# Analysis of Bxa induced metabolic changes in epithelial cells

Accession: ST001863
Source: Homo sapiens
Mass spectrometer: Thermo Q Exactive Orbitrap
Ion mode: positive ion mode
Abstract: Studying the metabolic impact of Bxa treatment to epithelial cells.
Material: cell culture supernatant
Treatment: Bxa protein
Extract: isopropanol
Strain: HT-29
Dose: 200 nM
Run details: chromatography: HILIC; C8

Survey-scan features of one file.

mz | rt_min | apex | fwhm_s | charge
146.980 | 15.44 | 3.9e4 | 244 | -
158.027 | 15.44 | 1.7e5 | 2 | -
399.251 | 15.47 | 3.6e4 | 363 | -
214.096 | 15.47 | 1.8e4 | 12 | -
163.133 | 15.47 | 1.8e5 | 18 | -
146.165 | 15.48 | 4.0e4 | 41 | 1
132.102 | 15.50 | 9.2e4 | 4 | -
132.102 | 15.52 | 8.8e4 | 5 | -
158.027 | 15.52 | 1.9e5 | 4 | -
197.173 | 15.54 | 4.1e4 | 364 | -
144.982 | 15.54 | 7.3e4 | 3 | -
214.084 | 15.54 | 1.8e4 | 12 | -
158.027 | 15.58 | 1.8e5 | 10 | -
144.982 | 15.62 | 7.9e4 | 3 | -
132.102 | 15.64 | 9.1e4 | 8 | -
144.982 | 15.67 | 7.5e4 | 5 | -
214.096 | 15.68 | 2.0e4 | 7 | -
432.281 | 15.68 | 1.9e4 | 181 | -
125.986 | 15.68 | 1.8e5 | 22 | -
187.999 | 15.69 | 2.5e4 | 233 | -
388.254 | 15.74 | 2.3e4 | 320 | -
132.102 | 15.76 | 9.1e4 | 2 | -
113.964 | 15.79 | 5.8e4 | 2 | -
132.102 | 15.79 | 9.1e4 | 1 | -
214.096 | 15.80 | 1.9e4 | 12 | -
144.982 | 15.82 | 8.1e4 | 12 | -
195.123 | 15.88 | 4.0e4 | 360 | -
182.985 | 15.89 | 9.3e4 | 193 | -
304.894 | 15.89 | 2.6e4 | 228 | -
214.084 | 15.89 | 1.9e4 | 18 | -
74.096 | 15.90 | 9.2e4 | 41 | -
113.964 | 15.90 | 6.1e4 | 6 | -
203.081 | 15.93 | 1.7e5 | 76 | -
214.083 | 15.95 | 2.1e4 | 2 | -
215.089 | 15.97 | 2.4e4 | 3 | -
